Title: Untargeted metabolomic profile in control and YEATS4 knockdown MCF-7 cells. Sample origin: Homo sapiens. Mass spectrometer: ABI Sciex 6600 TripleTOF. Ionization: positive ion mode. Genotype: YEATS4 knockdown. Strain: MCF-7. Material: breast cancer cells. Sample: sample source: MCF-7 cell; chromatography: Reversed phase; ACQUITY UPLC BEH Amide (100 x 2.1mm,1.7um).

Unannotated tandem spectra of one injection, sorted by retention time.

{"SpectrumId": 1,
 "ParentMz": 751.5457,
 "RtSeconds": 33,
 "ions": [[376.2744,100]]}

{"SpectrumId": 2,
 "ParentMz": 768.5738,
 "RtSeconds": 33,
 "ions": [[376.2744,100],[393.3047,28]]}

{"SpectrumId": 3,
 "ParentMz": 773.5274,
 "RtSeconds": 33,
 "ions": [[398.2590,100],[376.2771,48],[393.3047,18]]}

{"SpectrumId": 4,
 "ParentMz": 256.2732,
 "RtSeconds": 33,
 "ions": [[256.2733,100],[88.0788,56],[57.0721,31],[102.0968,26],[43.0560,26],[74.0626,18],[116.1099,14],[71.0876,14],[69.0735,11],[41.0404,8],[85.1050,5],[130.1278,5],[83.0920,4],[95.0886,4],[172.1752,3],[55.0570,3],[100.0805,2],[144.1434,2],[97.1096,2],[67.0561,2]]}

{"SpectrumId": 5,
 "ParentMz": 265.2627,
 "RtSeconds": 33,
 "ions": [[223.9822,100],[256.2778,59],[196.9727,31],[88.0801,21],[57.0721,18],[95.0886,12],[69.0735,10],[102.0940,8],[41.0386,6],[55.0560,6],[71.0864,6],[109.1045,6],[144.1417,6],[67.0584,4],[81.0751,4],[83.0522,4],[93.0739,4],[97.0653,4],[107.0881,4],[111.1204,4],[116.1130,4],[121.1023,4],[149.1433,4],[177.0724,4],[237.9987,4],[252.0009,4]]}

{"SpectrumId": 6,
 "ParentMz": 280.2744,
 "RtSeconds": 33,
 "ions": [[69.0711,100],[81.0726,97],[95.0872,86],[67.0549,71],[83.0868,70],[109.1045,57],[55.0549,54],[57.0710,34],[97.1027,30],[93.0725,26],[121.1038,21],[133.1040,21],[91.0553,20],[147.1198,20],[100.0791,20],[123.1211,18],[79.0569,18],[107.0881,17],[71.0864,17],[41.0395,16],[150.0319,15],[119.0893,14],[149.0300,13],[161.1334,13],[111.0834,13],[43.0542,12],[114.0941,11],[135.1189,11],[105.0733,10],[263.2472,10],[86.0632,10],[137.1373,9],[175.1514,8],[84.0852,8],[245.2380,6],[163.1555,6]]}

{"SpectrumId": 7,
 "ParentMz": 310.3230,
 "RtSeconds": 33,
 "ions": [[83.0868,100],[69.0711,91],[57.0699,68],[81.0701,59],[97.1055,45],[71.0899,45],[55.0560,44],[135.1238,42],[109.1045,39],[67.0572,34],[95.0845,33],[114.0956,32],[121.1007,27],[111.1189,25],[72.0470,22],[101.0628,22],[86.0658,17],[100.0819,17],[107.0925,17],[79.0569,13],[85.1050,13],[93.0725,13],[125.1001,13],[128.1109,13],[139.1194,13],[142.1325,13],[149.1347,13],[153.1308,13],[163.1519,13],[240.2763,13],[265.2622,13],[43.0192,9],[45.0351,9],[77.0418,9],[99.0848,9],[105.0762,9]]}

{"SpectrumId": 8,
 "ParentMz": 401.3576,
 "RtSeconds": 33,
 "ions": [[401.3615,100],[383.3463,52],[365.3309,15],[95.0886,13],[109.1030,12],[271.2143,10],[81.0713,8],[175.1142,7],[213.1704,7],[97.1027,7],[119.0893,5],[123.1227,5],[207.2190,5],[215.1530,5],[219.2165,5],[253.2048,5],[69.0700,4],[83.0881,4],[93.0753,4],[105.0733,4],[107.0867,4],[121.1054,4],[149.1415,4],[157.1075,4],[159.1256,4],[161.1423,4],[177.1378,4],[57.0699,3],[67.0526,3],[71.0899,3],[79.0556,3],[91.0580,3],[111.1189,3],[133.1057,3],[135.1254,3],[147.1215,3]]}

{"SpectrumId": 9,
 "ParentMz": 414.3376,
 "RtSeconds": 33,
 "ions": [[89.0615,100],[121.0682,79],[165.0946,60],[401.3559,48],[271.1657,45],[71.0864,37],[133.0878,29],[57.0731,25],[383.3463,23],[45.0342,20],[209.1209,16],[247.2161,16],[85.1037,13],[95.0900,13],[127.1487,13],[177.1247,13],[291.2414,13],[168.1750,10],[183.1130,10],[272.1919,10],[365.3497,10],[93.0725,6],[97.0667,6],[119.0878,6],[149.0986,6],[155.0323,6],[191.1563,6],[198.1559,6],[227.1461,6],[253.2272,6],[300.2415,6],[322.2878,6],[334.2522,6],[387.3133,6],[41.0377,3],[132.0797,3]]}

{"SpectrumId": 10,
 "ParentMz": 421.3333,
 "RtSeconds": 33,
 "ions": [[376.2773,100],[46.0671,6]]}

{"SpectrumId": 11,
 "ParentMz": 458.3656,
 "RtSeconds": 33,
 "ions": [[89.0615,100],[315.1923,85],[133.0910,81],[121.0667,55],[165.0982,54],[71.0876,50],[85.1037,32],[291.2462,31],[247.2183,27],[209.1230,27],[45.0342,20],[177.1191,15],[376.2719,14],[227.1355,11],[57.0689,9],[147.0823,8],[441.3391,7],[127.1535,6],[271.1657,5],[93.0725,4],[221.1476,3],[87.0464,3]]}

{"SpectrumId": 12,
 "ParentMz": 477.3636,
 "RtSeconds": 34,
 "ions": [[60.0465,100],[102.0940,60],[376.2746,20],[43.0182,3]]}

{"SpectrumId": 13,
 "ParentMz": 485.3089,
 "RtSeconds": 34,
 "ions": [[133.1057,100],[91.0553,12],[60.0465,11],[376.2827,7],[102.0911,4]]}

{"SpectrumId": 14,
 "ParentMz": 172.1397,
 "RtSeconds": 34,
 "ions": [[67.0572,100],[109.1060,26],[55.0580,19],[81.0713,16],[91.0566,10],[95.0900,10],[69.0758,6],[83.0868,5],[43.0570,4],[57.0349,4],[65.0437,4],[71.0520,4],[79.0544,4],[85.0674,4],[93.0712,4],[107.0896,4]]}

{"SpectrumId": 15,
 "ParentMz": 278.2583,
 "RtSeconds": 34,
 "ions": [[67.0561,100],[81.0713,72],[107.0881,32],[93.0725,30],[95.0872,30],[109.1104,24],[69.0676,18],[119.0924,18],[135.1189,18],[155.0777,18],[55.0580,12],[79.0544,12],[105.0704,12],[121.1038,12],[131.0866,12],[137.1357,12],[149.1415,12],[177.1696,12],[261.2285,12],[59.0520,6],[65.0380,6],[71.0366,6],[83.0945,6],[100.0693,6],[122.0584,6],[123.1258,6],[125.8479,6],[126.0687,6],[128.1188,6],[133.1008,6],[140.0741,6],[143.0757,6],[145.1152,6],[147.1044,6],[154.1341,6],[157.0969,6]]}

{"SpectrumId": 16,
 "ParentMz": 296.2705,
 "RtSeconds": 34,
 "ions": [[95.0886,100],[81.0713,94],[67.0561,88],[109.1045,69],[121.1054,67],[107.0896,58],[135.1189,53],[83.0881,53],[93.0725,42],[71.0864,35],[57.0721,34],[97.1055,32],[69.0735,31],[55.0549,30],[123.1211,30],[79.0556,26],[147.1198,20],[153.1343,19],[261.2331,18],[127.1170,17],[173.1373,14],[149.1381,13],[99.0848,13],[91.0566,13],[119.0909,13],[41.0395,10],[131.0898,10],[161.1351,10],[163.1196,10],[43.0551,8],[85.0674,8],[105.0747,8],[133.1057,8],[145.1068,8],[169.1259,8],[175.1533,8]]}

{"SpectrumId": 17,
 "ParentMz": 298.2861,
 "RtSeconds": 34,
 "ions": [[81.0726,100],[95.0886,80],[109.1045,75],[69.0711,73],[67.0561,68],[83.0881,64],[57.0710,51],[71.0888,41],[93.0712,38],[55.0549,36],[97.1027,33],[121.1054,25],[141.1340,24],[85.1024,23],[107.0881,21],[155.1460,20],[133.1073,19],[161.1351,14],[298.2892,14],[105.0704,13],[149.1347,13],[147.1232,12],[263.2472,12],[119.0893,12],[79.0544,11],[123.1196,11],[111.1204,9],[135.1172,9],[137.1390,9],[151.1149,9],[41.0404,8],[91.0607,8],[245.2424,8],[253.2607,8],[43.0570,6],[65.0391,6]]}

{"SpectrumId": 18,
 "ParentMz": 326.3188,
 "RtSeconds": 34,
 "ions": [[62.0615,100],[44.0512,32],[69.0711,21],[83.0894,12],[95.0872,12],[55.0549,11],[308.2992,11],[67.0561,10],[121.1054,8],[81.0713,8],[97.1027,7],[309.2845,7],[109.1045,7],[93.0725,4],[135.1238,4],[57.0731,3]]}

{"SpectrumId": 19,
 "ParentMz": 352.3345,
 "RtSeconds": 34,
 "ions": [[62.0615,100],[95.0886,85],[81.0751,71],[83.0894,43],[109.1074,43],[67.0584,35],[69.0700,35],[97.1069,35],[57.0721,26],[71.0852,26],[89.0588,26],[93.0753,26],[107.0896,26],[309.2919,26],[44.0549,17],[91.0566,17],[94.0254,17],[111.1175,17],[112.1137,17],[119.0909,17],[121.1100,17],[123.1196,17],[125.1425,17],[133.1057,17],[135.1254,17],[149.1398,17],[159.1220,17],[187.1572,17],[194.1211,17],[308.3140,17],[317.2891,17],[335.3117,17],[45.0351,9],[137.0830,9],[142.1576,9],[147.9545,9]]}

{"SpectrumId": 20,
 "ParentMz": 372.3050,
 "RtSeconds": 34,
 "ions": [[62.0615,100],[93.0725,68],[105.0718,57],[91.0553,53],[81.0701,51],[67.0561,50],[44.0503,42],[131.0850,37],[95.0913,31],[119.0909,30],[133.1024,27],[117.0720,26],[121.1054,22],[145.1068,22],[147.1164,22],[79.0569,18],[107.0896,18],[129.0798,18],[157.1075,18],[159.1220,18],[171.1221,18],[261.0310,18],[101.0628,13],[109.1030,13],[135.1205,13],[143.0908,13],[155.0883,13],[163.1250,13],[173.1429,13],[187.1553,13],[199.1483,13],[209.1392,13],[372.3023,13],[111.0434,9],[116.0781,9],[123.1243,9]]}

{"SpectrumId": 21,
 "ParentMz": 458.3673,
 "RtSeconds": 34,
 "ions": [[89.0628,100],[315.1923,97],[133.0894,96],[119.0893,88],[165.0964,78],[71.0864,64],[121.0713,53],[291.2390,32],[209.1230,31],[85.1024,27],[247.2161,25],[45.0351,20],[177.1172,19],[57.0710,19],[148.0075,19],[227.1313,15],[127.1519,15],[441.3420,14],[147.0857,9],[271.1657,7],[415.3305,6],[87.0451,4],[167.1142,4],[191.1116,4],[271.2930,4],[335.2731,4],[91.0593,3],[135.0862,3],[149.1021,3],[253.1511,3],[273.2339,3],[440.3918,3]]}

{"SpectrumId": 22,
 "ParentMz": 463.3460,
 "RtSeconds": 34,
 "ions": [[88.0788,100],[60.0454,37],[376.2800,35],[291.2438,9],[315.1948,7],[121.0651,6],[165.0982,6],[43.0182,5],[89.0615,5],[133.0894,5],[247.2183,5],[109.1016,4],[177.1191,4],[403.3743,4]]}

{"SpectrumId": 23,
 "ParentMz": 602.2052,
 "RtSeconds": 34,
 "ions": [[585.1818,100],[89.0628,94],[391.0506,88],[133.0894,83],[435.0816,69],[479.1172,43],[376.2827,30],[88.0761,23],[177.1210,15],[463.3332,15],[491.0555,15],[584.4409,15],[45.0361,8],[60.0519,8],[69.0571,8],[142.1744,8],[155.8189,8],[232.9781,8],[252.8918,8],[279.8477,8],[291.6901,8],[347.1335,8],[377.2757,8],[392.6502,8],[414.7178,8],[415.7029,8],[459.3337,8],[466.4361,8],[469.9636,8],[477.2211,8],[480.4378,8],[520.3041,8],[529.3867,8],[531.2800,8],[532.2749,8],[541.1633,8]]}

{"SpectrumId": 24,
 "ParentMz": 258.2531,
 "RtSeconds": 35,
 "ions": [[230.2574,100],[240.2413,45],[83.0868,42],[57.0709,28],[62.0603,28],[71.0863,28],[72.0470,28],[163.1554,28],[95.0899,22],[121.1099,22],[180.1846,22],[212.2438,22],[43.0579,17],[69.0723,17],[81.0726,17],[97.1054,17],[173.1391,17],[55.0590,11],[67.0572,11],[85.1011,11],[93.0779,11],[107.0895,11],[109.1074,11],[123.0852,11],[124.1164,11],[125.0984,11],[131.0881,11],[198.1934,11],[200.2106,11],[223.9820,11],[258.2522,11],[113.0635,6],[136.1204,6],[137.0665,6],[145.0999,6],[149.1003,6]]}

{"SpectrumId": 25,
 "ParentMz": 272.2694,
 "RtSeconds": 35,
 "ions": [[254.2590,100],[100.0804,35],[86.0605,23],[272.2705,22],[57.0720,9],[118.0899,6],[58.0658,6],[70.0663,6],[212.2479,6],[71.0863,5],[43.0551,5],[104.0715,3]]}

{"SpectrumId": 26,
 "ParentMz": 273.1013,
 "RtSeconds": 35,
 "ions": [[273.1037,100],[255.2617,97],[254.2590,41],[100.0776,21],[86.0592,17],[118.0868,7],[101.0797,5],[57.0720,5],[212.2459,5],[58.0647,4],[213.2482,4]]}

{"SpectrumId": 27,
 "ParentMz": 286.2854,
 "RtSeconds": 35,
 "ions": [[268.2735,100],[100.0790,37],[286.2859,22],[86.0645,17],[57.0709,9],[118.0899,6],[43.0551,5],[58.0669,5],[71.0887,5],[70.0674,4],[226.2635,4],[85.1037,4],[104.0758,3],[72.0804,3],[255.2617,3]]}

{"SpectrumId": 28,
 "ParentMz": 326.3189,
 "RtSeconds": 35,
 "ions": [[62.0614,100],[44.0493,19],[268.2758,19],[69.0723,10],[83.0881,9],[97.1040,8],[308.3039,8],[309.2892,6],[95.0872,6],[81.0713,6],[121.1053,4],[55.0549,3]]}

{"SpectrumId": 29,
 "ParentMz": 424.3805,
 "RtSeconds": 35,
 "ions": [[119.0908,100],[89.0627,6],[133.0893,3]]}

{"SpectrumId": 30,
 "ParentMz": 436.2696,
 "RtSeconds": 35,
 "ions": [[376.2798,100],[119.0877,36],[126.0276,24],[135.0845,18],[311.2523,12],[436.2664,9],[227.1841,6],[133.1056,5],[293.2401,5],[107.0881,4],[269.2343,4],[117.0719,4],[215.1920,4],[171.1256,4],[163.1518,3],[159.1184,3]]}

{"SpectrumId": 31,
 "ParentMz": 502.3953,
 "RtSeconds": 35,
 "ions": [[133.0893,100],[89.0614,99],[359.2186,67],[291.2412,55],[165.0963,50],[71.0863,36],[177.1171,33],[247.2137,31],[485.3695,28],[209.1228,25],[121.0713,23],[85.1037,18],[45.0351,16],[57.0699,12],[271.1632,10],[147.0822,10],[335.2703,7],[376.2825,7],[87.0451,7],[315.1896,7],[88.0774,7],[127.1518,6],[253.1554,6],[221.1453,5],[273.2314,4],[119.0893,4],[149.1003,4],[502.3903,3],[167.1086,3]]}

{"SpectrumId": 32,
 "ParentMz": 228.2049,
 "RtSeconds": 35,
 "ions": [[95.0899,100],[67.0572,66],[81.0726,52],[109.1044,37],[55.0570,35],[83.0881,21],[69.0723,20],[93.0738,14],[79.0581,8],[91.0566,7],[97.1054,7],[133.1072,6],[57.0709,5],[107.0895,5],[41.0395,5],[123.1226,4],[119.0908,4],[85.0674,3],[105.0732,3]]}

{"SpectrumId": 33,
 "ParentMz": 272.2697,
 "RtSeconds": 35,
 "ions": [[254.2590,100],[100.0790,33],[86.0619,18],[272.2729,16],[57.0720,10],[95.0872,7],[118.0899,6],[58.0658,5],[212.2438,4],[71.0875,4],[43.0569,4],[70.0663,3],[67.0549,3]]}

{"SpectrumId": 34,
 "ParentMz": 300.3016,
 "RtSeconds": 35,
 "ions": [[254.2590,100],[62.0614,83],[272.2659,38],[57.0720,20],[44.0493,20],[100.0776,17],[71.0863,11],[86.0632,11],[83.0893,9],[212.2438,9],[282.2932,9],[283.2715,9],[67.0526,6],[69.0746,6],[85.0998,6],[95.0885,6],[118.0899,6],[226.2572,6]]}

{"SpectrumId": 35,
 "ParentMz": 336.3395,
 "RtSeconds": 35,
 "ions": [[95.0872,100],[83.0842,60],[69.0746,54],[81.0700,48],[86.0592,31],[97.1040,31],[109.1030,31],[121.1068,31],[135.1237,31],[57.0731,23],[67.0583,23],[107.0866,23],[111.1203,23],[133.0991,23],[319.3098,23],[55.0559,15],[71.0828,15],[79.0581,15],[89.0614,15],[93.0684,15],[105.0718,15],[114.0985,15],[122.0614,15],[123.1226,15],[125.1000,15],[137.1372,15],[161.1368,15],[119.0862,8],[126.0954,8],[128.1060,8],[132.0844,8],[139.1110,8],[147.1095,8],[149.1397,8],[151.1545,8],[152.0751,8]]}

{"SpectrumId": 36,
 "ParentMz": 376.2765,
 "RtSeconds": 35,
 "ions": [[376.2770,100],[302.1974,9],[293.1944,6],[292.2134,4],[209.1371,3],[57.0699,2],[358.2656,2],[275.1862,1],[219.1207,1],[218.1378,1]]}

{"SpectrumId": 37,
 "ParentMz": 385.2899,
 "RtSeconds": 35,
 "ions": [[67.0560,100],[79.0556,100],[91.0566,96],[376.2743,90],[93.0711,87],[81.0726,62],[119.0893,56],[105.0732,54],[95.0885,45],[131.0898,44],[107.0866,42],[117.0734,32],[145.1050,28],[55.0549,26],[133.1039,24],[57.0349,20],[77.0405,19],[121.1053,18],[109.1044,15],[69.0723,14],[159.1237,12],[129.0750,12],[143.0873,12],[302.1999,11],[171.1219,10],[157.1056,9],[147.1231,8],[41.0386,8],[65.0402,8],[161.1386,7],[293.1992,6],[173.1354,6],[135.0845,6],[155.0864,6],[71.0496,6],[115.0552,5]]}

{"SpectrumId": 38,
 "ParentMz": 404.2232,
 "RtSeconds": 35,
 "ions": [[105.0732,100],[121.0682,50],[69.0349,8],[129.0574,6],[147.0703,5],[93.0725,5],[111.0463,4]]}

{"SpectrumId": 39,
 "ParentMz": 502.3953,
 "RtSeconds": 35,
 "ions": [[119.0893,100],[89.0614,70],[133.0893,65],[359.2212,61],[291.2412,43],[135.0861,28],[121.0682,26],[177.1171,26],[165.0963,24],[247.2159,22],[71.0863,22],[485.3695,21],[85.1024,19],[209.1208,16],[45.0341,15],[271.1609,9],[315.1896,8],[335.2703,6],[147.0873,6],[87.0451,5],[57.0699,5],[88.0787,5],[127.1518,4],[91.0566,4],[69.0360,4],[129.0606,3],[111.0463,3],[107.0895,3],[273.2361,3],[253.1532,3]]}

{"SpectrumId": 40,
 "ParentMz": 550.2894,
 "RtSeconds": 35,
 "ions": [[136.0647,100],[119.0877,12],[359.2266,11],[291.2436,9],[133.0910,6],[485.3819,6],[89.0627,5],[177.1171,4],[247.2159,4],[135.0828,3],[165.0981,3],[209.1208,3],[271.1632,3],[281.1515,3],[335.2703,3],[415.2157,3]]}
